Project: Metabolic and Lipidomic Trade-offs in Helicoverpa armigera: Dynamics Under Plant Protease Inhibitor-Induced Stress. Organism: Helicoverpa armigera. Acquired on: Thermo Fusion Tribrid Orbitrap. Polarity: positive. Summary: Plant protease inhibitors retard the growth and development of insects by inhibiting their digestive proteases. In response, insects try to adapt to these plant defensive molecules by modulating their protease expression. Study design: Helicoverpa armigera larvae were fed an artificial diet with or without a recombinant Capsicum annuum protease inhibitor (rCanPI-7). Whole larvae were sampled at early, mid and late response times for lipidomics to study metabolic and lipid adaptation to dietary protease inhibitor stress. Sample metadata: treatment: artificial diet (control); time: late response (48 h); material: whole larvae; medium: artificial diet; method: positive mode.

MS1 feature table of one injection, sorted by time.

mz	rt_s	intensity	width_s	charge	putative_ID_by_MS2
810.5978	767	1.9e7	16	1	C44H86NNaO8P+
811.1001	767	1.3e6	14	1
772.6215	769	9.8e6	21	1	C44H87NO7P+
878.5855	769	3.0e6	14	1
629.5545	769	9.5e5	25	-
759.6369	770	3.5e7	18	1	SM 38:1;O2, C43H87N2O6P [M+H]+
781.6197	770	3.0e6	13	1	C43H87N2O6P [M+Na]+
654.5665	772	3.1e6	16	1	C39H72O6 [M+NH4]+
840.6472	772	2.2e6	18	1
696.5922	772	1.9e6	13	1
594.5453	772	1.7e6	22	1	C37H72NO4+
771.6369	772	9.4e5	22	1	SM 39:2;O2, C44H87N2O6P [M+H]+
626.6079	774	1.4e6	13	1
593.5977	776	1.0e6	15	1
680.5819	776	9.3e5	15	1
814.6315	778	2.2e7	35	1	C46H88NO8P [M+H]+
614.5716	778	1.4e7	11	1	DG 34:0, C37H72O5 [M+NH4]+
619.5269	778	1.0e7	15	1
579.5344	778	7.9e6	11	1	C37H71O4+
791.6619	778	1.8e6	18	1
638.6075	778	1.5e6	13	1	C40H80NO4+
878.7444	778	1.4e6	13	1
687.5144	778	1.3e6	15	1
836.6137	778	1.1e6	41	-
928.7596	778	9.9e5	17	1
640.5874	779	1.5e7	11	1	DG 36:1, C39H74O5 [M+NH4]+
904.7596	779	4.6e6	15	1	C55H98O8 [M+NH4]+
645.5426	779	3.6e6	15	1
930.7754	781	3.6e6	17	1	C57H104NO8+
760.6212	783	2.4e6	15	1
909.7152	783	2.1e6	17	1
784.6216	783	1.3e6	15	1
761.6493	785	4.9e6	33	1	SM 38:0;O2, C43H89N2O6P [M+H]+
666.6029	785	2.7e6	15	1	DG 38:2, C41H76O5 [M+NH4]+
935.7308	785	1.4e6	19	1
624.6288	787	3.1e7	13	1
803.6633	787	3.1e6	19	1
656.5823	787	2.6e6	15	1	TG 36:0, C39H74O6 [M+NH4]+
640.6234	787	2.2e6	13	1	C40H82NO4+
802.6319	794	4.7e6	21	1	PC 37:1, C45H88NO8P [M+H]+
647.4590	796	8.8e7	11	1	C42H64O3P+
698.6080	796	1.6e6	10	1	C45H80NO4+
773.6532	796	1.4e6	17	1	SM 39:1;O2, C44H89N2O6P [M+H]+
911.7305	798	9.9e6	15	1
880.7600	798	4.7e6	15	1
885.7152	798	3.4e6	13	1
785.6531	798	2.6e6	19	1	SM 40:2;O2, C45H89N2O6P [M+H]+
906.7754	802	1.4e7	13	1
932.7909	802	8.3e6	15	1	C57H106NO8+
937.7461	802	4.2e6	17	1
607.5657	804	2.3e6	11	1	C39H75O4+
805.6794	804	2.0e6	15	1
642.6032	806	5.4e6	11	1	DG 36:0, C39H76O5 [M+NH4]+
647.5574	806	4.3e6	13	1
860.7337	806	3.4e6	17	1
668.6188	806	1.0e6	11	1	DG 38:1, C41H78O5 [M+NH4]+
798.6370	808	1.1e6	38	1	PC O-38:3, C46H88NO7P [M+H]+
696.6137	808	1.1e6	13	1	C42H78O6 [M+NH4]+
834.7182	808	1.0e6	21	1
865.6892	808	9.8e5	17	1
912.7648	810	1.3e7	11	1
886.7493	810	6.1e6	17	1
917.7200	810	4.5e6	11	1
891.7047	810	1.8e6	15	1
684.6136	811	1.7e6	13	1	TG 38:0, C41H78O6 [M+NH4]+
699.5954	815	1.5e6	13	1
874.7495	819	2.0e6	19	1
936.8213	819	1.0e6	35	1
774.6375	819	9.7e5	22	1	C44H88NO7P [M+H]+
867.7047	823	3.3e6	15	1
862.7494	824	1.2e7	18	1
816.6474	824	6.7e6	24	1	C46H90NO8P [M+H]+
836.7337	824	3.2e6	15	1
782.6446	824	2.1e6	9	1
787.6690	824	1.3e6	22	1
888.7656	826	6.0e7	13	1	C55H102NO7+
893.7195	826	1.0e7	17	1
919.7353	826	9.3e6	17	1
941.7928	826	1.8e6	13	1
871.7395	826	9.7e5	13	-
914.7806	828	5.0e7	13	1
812.6552	832	8.2e7	11	1
795.6287	832	5.4e6	13	1
817.6101	834	5.1e6	11	1
839.6660	834	2.2e6	15	1
850.7499	834	1.3e6	17	1
876.7653	835	4.5e6	15	1	C54H102NO7+
800.6530	835	2.2e6	26	1
838.7497	837	2.2e6	13	1
902.7806	837	1.7e6	15	1	C56H104NO7+
789.6849	837	9.3e5	20	-
764.6764	839	2.5e6	11	1
790.6913	839	2.2e6	18	-
842.6632	839	2.0e6	26	1	PC 40:2, C48H92NO8P [M+H]+
816.7074	841	4.4e6	15	1
869.7206	841	3.4e6	20	1
886.7506	841	2.6e6	15	1	C53H101NNaO7+
772.6485	841	1.7e6	11	1
890.7811	843	1.6e8	15	1	C55H104NO7+
916.7959	843	8.6e7	15	1
864.7650	843	2.9e7	17	1
895.7351	843	1.5e7	20	1
921.7508	843	9.2e6	20	1
860.7342	843	2.8e6	13	1
943.8075	843	2.2e6	18	1
791.6949	845	1.1e6	18	1
868.7386	847	4.4e6	13	1	TG 52:6, C55H94O6 [M+NH4]+
842.7233	848	3.0e6	16	1
894.7539	848	3.0e6	13	1
878.7813	850	3.1e6	24	1
778.6918	850	1.7e6	14	1	TG 45:2, C48H88O6 [M+NH4]+
672.5958	850	1.5e6	9	1
884.7351	850	1.0e6	11	1
904.7962	852	2.7e6	24	1
804.7073	852	1.9e6	14	1	TG 47:3, C50H90O6 [M+NH4]+
897.7505	854	9.4e6	13	1
882.7549	854	4.3e6	11	1	TG 53:6, C56H96O6 [M+NH4]+
830.7232	854	3.1e6	16	1	TG 49:4, C52H92O6 [M+NH4]+
871.7357	854	1.7e6	7	1
866.7805	856	1.4e7	14	1	C53H104NO7+
923.7662	856	5.7e6	14	1
766.6918	856	5.3e6	11	1	TG 44:1, C47H88O6 [M+NH4]+
797.6627	856	1.7e6	9	1
740.6762	856	9.6e5	13	1
892.7950	857	9.4e7	23	1
792.7072	857	2.9e7	11	1
856.7387	857	7.4e6	12	1	TG 51:5, C54H94O6 [M+NH4]+
862.7494	857	6.2e6	12	1
823.6787	857	1.3e6	14	1
918.8112	859	6.2e7	16	1	C57H104O7 [M+NH4]+
818.7229	859	2.5e7	16	1
849.6941	859	2.9e6	14	1
870.7543	861	7.5e7	12	1
844.7387	861	7.0e7	14	1	TG 50:4, C53H94O6 [M+NH4]+
875.7097	861	2.7e6	14	1
945.8262	861	2.4e6	20	1
896.7275	861	1.2e6	9	-
896.7697	863	2.7e8	12	1	TG 54:6, C57H98O6 [M+NH4]+
880.7179	863	2.8e6	12	1
944.8281	863	2.1e6	14	-
901.7246	864	9.2e6	12	1
780.7077	866	3.6e6	11	1	TG 45:1, C48H90O6 [M+NH4]+
923.7821	866	2.9e6	9	1
906.8116	866	2.5e6	16	1
886.7498	866	2.4e6	11	1
912.7651	866	9.4e5	12	1
806.7231	868	9.8e6	11	1	TG 47:2, C50H92O6 [M+NH4]+
700.6275	870	1.6e8	9	1
858.7544	870	5.8e7	11	1	TG 51:4, C54H96O6 [M+NH4]+
832.7387	870	2.5e7	11	1	TG 49:3, C52H94O6 [M+NH4]+
884.7700	870	2.1e7	9	1
683.6004	870	1.5e7	9	1
705.5819	870	6.5e6	7	1
703.6253	870	2.3e6	9	-
727.6379	870	2.3e6	7	1
863.7099	870	1.9e6	9	1	C54H96O6 [M+Na]+
794.7230	871	4.3e7	9	1
920.8231	871	1.8e7	30	1
895.8155	871	4.7e6	12	-
768.7078	871	2.5e6	7	1
825.6940	871	1.9e6	10	1
799.6786	871	1.2e6	5	-
846.7544	873	1.5e8	14	1
820.7387	873	7.1e7	12	1	TG 48:2, C51H94O6 [M+NH4]+
851.7095	873	2.6e6	16	1	C53H96O6 [M+Na]+
694.6710	873	1.2e6	10	1	C44H88NO4+
872.7702	877	6.9e8	16	1
599.5033	877	1.1e6	10	1
898.7853	878	5.4e8	14	1	TG 54:5, C57H100O6 [M+NH4]+
903.7405	878	6.3e6	16	1	C57H100O6 [M+Na]+
946.8440	878	2.0e6	23	1
872.7063	878	1.8e6	12	1
218.1910	878	1.5e6	14	2
224.6946	878	1.1e6	12	2
877.7249	880	8.0e6	16	1
872.7203	880	4.7e6	12	1
925.7968	880	3.8e6	14	1
898.7330	880	3.7e6	12	1
873.7228	880	3.1e6	12	-
898.7182	880	1.5e6	14	1
808.7389	884	6.0e6	12	1
860.7701	885	9.2e7	9	1	TG 51:3, C54H98O6 [M+NH4]+
834.7543	885	5.0e7	9	1	TG 49:2, C52H96O6 [M+NH4]+
886.7854	885	3.3e7	9	1	TG 53:4, C56H100O6 [M+NH4]+
912.8012	885	1.9e6	9	1
865.7261	885	1.5e6	7	-
822.7544	887	7.6e7	15	1	TG 48:1, C51H96O6 [M+NH4]+
827.7102	887	9.5e5	15	-	C51H96NaO6+
797.7420	889	1.4e6	20	-
874.7859	892	1.0e9	15	1
848.7701	892	2.2e8	17	1
601.5191	892	4.0e6	10	1	C39H69O4+
926.8172	892	2.9e6	14	1	TG 56:5, C59H104O6 [M+NH4]+
575.5033	892	2.7e6	12	1
218.6949	892	2.3e6	15	2
218.9455	892	1.3e6	15	-
202.0776	892	9.6e5	14	-
900.8009	894	4.4e8	15	1
874.7357	894	6.9e6	15	1
880.7446	894	4.2e6	15	1
